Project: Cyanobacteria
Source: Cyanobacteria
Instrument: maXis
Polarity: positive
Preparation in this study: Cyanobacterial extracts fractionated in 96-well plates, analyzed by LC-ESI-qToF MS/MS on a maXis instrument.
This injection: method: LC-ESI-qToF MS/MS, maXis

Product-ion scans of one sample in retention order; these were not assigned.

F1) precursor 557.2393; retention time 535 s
262.8637 100
447.3873 98
455.2827 96
475.2498 95
555.3729 95
363.1477 91
220.9372 88
539.2316 88
407.1976 77
512.2009 77
243.0929 75
339.1490 75
233.1129 73
393.2357 73
555.2311 71
473.2784 70
230.1666 68
512.1334 68
199.1712 66
288.1327 66
468.0772 66
526.7292 66
189.1311 64
469.1755 64
535.2813 64
541.4006 62
288.9253 59
555.3171 52

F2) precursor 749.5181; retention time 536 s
589.4773 100
313.2719 67
333.2432 60
469.2672 53
466.5300 46
241.1874 40
678.3777 34
121.1039 32
181.1082 32
105.0703 31
371.1801 31
247.2204 29
271.0716 29
245.1508 28
187.0765 27
644.4993 27
716.5271 26
314.2790 26
185.1710 25
269.1698 25
286.3322 25
495.2866 25
653.4196 25
465.1505 24
143.0894 24
219.0870 24
242.1942 23
268.0469 23

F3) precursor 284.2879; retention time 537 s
141.0713 100
190.1504 93
236.1085 93
226.1757 87
147.0408 80
241.8846 76
187.0030 74
265.7165 72
199.0309 70
177.1116 69

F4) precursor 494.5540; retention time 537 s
425.2264 100
349.1734 90
207.8759 81
164.1508 78
196.0695 75
327.1406 75
133.0824 74
228.0616 74
168.0069 73
171.1184 73
449.7482 73
275.2609 69
316.1157 69
149.0670 67
173.0968 67
423.2021 67
177.1169 66
141.0287 64
403.7323 63
464.7687 63
281.2111 62
313.2803 62
449.2511 62
477.4818 62
336.1185 60
338.1240 60
444.7284 60
464.2499 60

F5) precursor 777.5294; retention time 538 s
497.3063 100
521.3060 92
522.3102 41
498.3114 29
313.2707 24
292.9412 19
337.2710 19
219.1732 19
101.0251 17
195.0428 16
499.3191 15
623.3604 15
602.5158 14
215.0914 14
240.2442 14
610.0649 14
414.7233 13
411.1494 13
445.1880 13
649.2909 13
708.9744 13
390.2663 12
576.7722 12
595.1884 12
283.2096 12
715.7981 12
774.4677 12
96.0447 12

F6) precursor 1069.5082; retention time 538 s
535.2690 100
536.2720 45
534.2562 13
537.2733 12
533.2536 9

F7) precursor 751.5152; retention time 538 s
313.2704 100
589.4808 86
749.5372 61
337.2664 24
733.5496 24
679.4943 23
495.2944 22
569.4610 22
732.5989 21
575.5070 21
590.4823 20
587.4696 19
258.2007 17
736.5082 17
313.3248 16
538.4647 16
271.1435 16
203.1725 16
323.2190 16
602.4132 16
670.0985 16
333.2461 15
145.1002 15
159.1152 15
258.2423 15
149.1276 15
343.2686 15
528.5112 15

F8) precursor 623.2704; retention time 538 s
550.2532 100
551.2635 47
477.2241 35
463.2143 20
533.2487 20
450.2383 16
535.2473 16
478.2384 15
521.2216 14
552.2690 13
536.2404 12
621.4127 11
435.2119 10
579.2798 9
393.2236 9
609.4557 8
531.2637 8
505.2562 8
479.2370 7
608.5621 7
492.2292 7
595.2638 7
606.2789 7
259.0422 6
534.3084 6
227.0561 6
422.2541 6
621.2735 6

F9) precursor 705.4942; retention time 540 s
226.9479 100
634.3583 86
556.2639 81
314.2718 74
156.0976 71
498.8972 71
265.1653 67
521.2186 67
147.1131 66
402.2344 66
430.9439 66
312.2857 62
399.2354 62
358.1414 59
582.4003 59
702.4716 58
173.0836 56
661.2338 56
367.2310 55
595.3682 55
665.1533 55
305.1754 53
430.9051 53
467.5349 53
521.2686 53
411.1334 52
409.2919 49
701.3984 49

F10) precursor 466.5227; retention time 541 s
242.2792 100
463.7829 46
432.2885 40
416.7327 37
448.4495 37
451.3275 37
156.0111 35
436.3145 34
156.0956 33
265.9598 33
296.2066 33
429.2782 32
221.9207 32
168.1440 31
205.1574 31
214.0574 30
431.3128 30
255.2210 30
451.4205 30
154.9468 29
199.1717 29
347.0954 28
443.2425 28
349.8772 28
361.2668 28
421.1959 28
368.1018 27
379.1967 26

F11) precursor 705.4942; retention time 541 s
430.9084 100
271.0919 51
537.2205 46
227.2097 44
375.2167 43
602.2686 43
158.9647 41
498.9071 41
437.1585 40
681.4167 40
341.2526 39
226.9459 38
362.9259 38
703.5887 38
313.2119 37
501.8894 37
115.9601 37
455.2711 36
701.5549 36
129.9932 35
652.9127 35
573.4388 34
703.5311 34
634.3416 33
381.8668 32
479.2104 32
301.9663 31
589.2061 31

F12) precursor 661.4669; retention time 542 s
457.7759 100
275.1994 90
412.3950 88
393.2296 83
493.2100 82
506.2769 82
658.3802 82
340.1773 80
546.4375 80
508.3741 78
645.4319 78
308.8931 75
503.4695 75
658.6253 75
252.8686 73
343.2077 73
152.0827 70
90.9780 68
177.1098 68
657.4412 68
659.5242 68
158.9575 62
320.8571 60
407.1634 60
592.8203 60
393.9085 58
411.2605 58
659.3788 58

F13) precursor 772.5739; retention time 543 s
497.3092 100
313.2747 65
337.2712 56
521.3044 28
575.5035 26
314.2754 18
338.2792 14
503.2820 12
498.3125 11
657.8749 10
158.9675 10
127.0433 10
159.1181 10
577.5208 10
262.2537 9
147.1259 9
315.2970 9
362.0999 9
141.1215 9
521.2577 9
259.2101 9
492.9714 8
569.4213 8
293.0551 8
343.2261 8
499.3276 8
185.0365 8
366.2193 8

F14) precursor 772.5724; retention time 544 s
497.3070 100
313.2749 87
337.2732 73
521.3035 57
575.4971 39
226.9510 25
498.3147 24
338.2758 22
243.0878 19
239.2355 17
522.3130 16
576.5072 16
314.2771 14
475.3200 14
343.2003 13
634.3547 13
362.9181 12
240.1899 12
652.5174 12
384.0946 11
575.5421 11
460.2139 11
171.0644 11
287.1723 11
337.3247 11
443.1155 11
175.0900 10
361.2070 10

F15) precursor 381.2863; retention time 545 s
363.3012 100
323.3425 93
319.8033 90
364.2359 82
109.0997 78
127.1129 66
243.9293 64
302.2126 64
226.9464 63
324.1945 63
379.2870 63
155.1033 61
293.0927 61
239.1490 57
240.2363 57
333.2411 57
163.1107 55
184.8878 55
141.0862 54
235.1293 54
379.1954 54
281.1791 52
374.6590 52
379.3354 48

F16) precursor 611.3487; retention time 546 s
419.2782 100
499.2442 91
500.2365 42
420.2770 35
596.4752 22
609.3970 20
421.2865 17
501.2436 17
502.2379 17
372.1674 15
495.2577 15
608.8890 13
565.5252 13
518.2999 13
283.2707 13
282.2758 12
310.3093 12
146.9798 12
327.1959 12
435.2270 12
199.0906 11
276.2862 11
463.2321 11
551.2722 11
608.3148 11
165.9612 10
120.0492 10
253.0615 10

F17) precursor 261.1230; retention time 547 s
123.1183 100
208.1366 95
217.1544 89
149.0117 83
259.2844 81
189.9454 71
239.7368 71
226.1467 63
259.0846 62
259.1136 60

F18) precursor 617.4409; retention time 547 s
243.9850 100
479.2853 100
406.8943 82
419.2756 82
585.1718 80
601.5033 80
142.9449 75
420.8741 73
587.6868 73
615.4330 73
315.1697 71
554.4519 71
573.3588 70
459.2796 68
573.8544 68
615.3619 68
251.1724 66
193.0925 64
583.3780 64
337.0616 63
483.8915 63
508.1587 63
584.8686 63
309.3218 57
614.3756 52

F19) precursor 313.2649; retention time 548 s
257.2478 100
215.2031 64
107.9659 59
143.1018 55
154.0937 53
247.0867 53
302.8766 52
311.1994 52
147.0630 49
179.1781 49
295.3001 49
311.3108 49
217.0692 48
238.0484 48
215.0981 47
271.2592 47
258.1730 46
293.2660 46
239.2416 45
267.1202 45
258.2529 44
95.0843 43
178.8960 43
226.9431 43
252.9885 43
135.1126 41
222.1581 40
135.0432 39

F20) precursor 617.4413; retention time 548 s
614.3363 100
614.4373 71
248.2076 52
238.9240 51
496.2407 51
545.3584 48
383.1123 47
511.2890 47
485.1524 46
615.4285 46
614.5967 45
438.9953 43
292.2447 40
337.1417 40
461.2299 40
464.3629 40
347.2477 39
615.3170 39
309.3230 38
337.3682 38
608.3094 37
615.5153 34

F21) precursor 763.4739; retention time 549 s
535.2845 100
469.2764 71
447.3044 64
745.4779 56
470.2752 49
537.2899 49
760.4387 46
145.1031 43
560.8664 42
587.4772 42
715.5025 41
320.8602 40
147.1160 40
555.2291 40
239.1115 39
349.2419 39
761.5341 38
437.3250 36
259.2064 36
313.2776 36
371.2386 36
442.2107 36
328.1463 35
187.0879 34
285.2460 34
161.0965 33
203.1476 33
362.9289 33

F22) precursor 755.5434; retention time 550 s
313.2716 100
337.2739 67
575.4971 40
314.2743 39
751.5343 20
576.5079 19
338.2804 18
737.5524 18
565.3660 18
752.5368 12
425.2973 11
137.1389 10
163.1500 10
753.5515 10
257.2448 10
594.5062 10
196.1286 9
430.9122 9
689.3653 9
239.2372 9
739.5568 9
317.2602 8
353.2484 8
95.0866 8
753.5105 8
373.2885 8
172.1118 7
181.1622 7

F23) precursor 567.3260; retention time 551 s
550.5176 100
264.2675 85
455.2162 71
375.2501 66
376.2509 50
313.2690 43
456.2229 41
265.2704 36
532.5121 34
427.0753 27
551.5242 27
252.2654 25
565.3981 25
374.9466 24
565.3287 24
191.0048 20
131.0819 20
330.3371 20
508.4309 20
248.2103 19
565.3618 19
564.3793 19
173.0709 18
462.2508 18
264.3306 18
352.2453 18
457.2176 17
552.4446 17

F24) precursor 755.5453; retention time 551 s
313.2727 100
337.2734 53
575.4985 26
314.2780 24
576.5034 17
577.5117 15
338.2747 12
738.5482 12
245.2228 9
593.5214 9
737.5555 9
751.5396 9
263.2347 8
739.5670 8
719.5428 8
167.1495 8
566.3757 8
371.2676 7
109.1036 7
147.0844 6
627.3239 6
752.5442 6
407.3067 6
561.4419 6
239.2384 6
445.3535 6
338.0952 6
213.1732 5

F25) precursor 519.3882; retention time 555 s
517.3660 100
475.1938 42
454.3506 31
270.3097 27
502.5004 26
140.0786 26
449.1030 24
454.1937 23
442.2316 22
360.2051 21
103.0533 21
245.9964 21
516.3127 21
326.3000 20
516.8688 20
517.2288 20
331.2314 19
177.1095 18
443.1819 18
455.3095 18
473.3447 18
506.7059 18
152.0677 17
471.7747 17
517.4208 16

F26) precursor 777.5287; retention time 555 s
497.3078 100
521.3076 52
498.3106 38
313.2738 16
522.3135 10
499.3149 10
733.4487 9
239.2360 8
469.2745 6
337.2721 6
653.3885 6
523.3144 5
314.2809 5
735.4597 5
575.5001 5
127.0384 5
338.2791 5
243.0812 4

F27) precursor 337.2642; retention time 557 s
335.1765 100
263.2349 84
163.1462 75
335.2192 65
335.1338 49
149.1351 48
151.1094 48
243.1499 48
95.0980 48
267.1238 46
296.0190 45
214.1394 44
181.1653 43
323.1779 42
129.9889 39
157.1192 39
165.1216 39
307.2798 39
147.1235 38
218.2030 37
245.2306 37
321.1994 34
175.1533 33
275.1862 33
335.2744 33
189.1594 32
138.8781 31
295.2664 31

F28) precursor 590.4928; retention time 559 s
313.2724 100
337.2731 52
575.5005 34
314.2751 13
576.5042 13
477.2585 6
338.2759 6
257.2483 5
263.2381 4

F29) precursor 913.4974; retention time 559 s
777.5477 100
778.5488 69
313.2691 15
778.6138 15
780.5546 14
548.4768 12
420.2993 12
779.5604 12
393.2969 12
909.5845 12
321.2352 12
725.8658 12
309.2046 12
466.5313 11
911.5837 11
323.1780 11
476.2460 11
285.2405 11
521.3015 11
232.9926 10
523.6407 10
559.4341 10
779.6157 10
494.5810 10
909.5404 10
440.3018 10
541.2507 10
911.8121 10

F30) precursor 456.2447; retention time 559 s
396.2385 100
401.2293 95
398.2362 92
315.1544 89
133.1059 81
223.1053 76
275.1169 76
264.1551 69
307.1996 66
206.1221 65
252.9825 64
374.2969 62
453.7725 62
136.0223 58
454.3302 57
116.0525 55
223.9263 55
424.2811 55
275.2027 54
190.9587 53
387.1147 53
425.9589 53
436.3445 53
317.1686 51
446.7331 51
141.0530 50
454.2979 50
454.4362 50
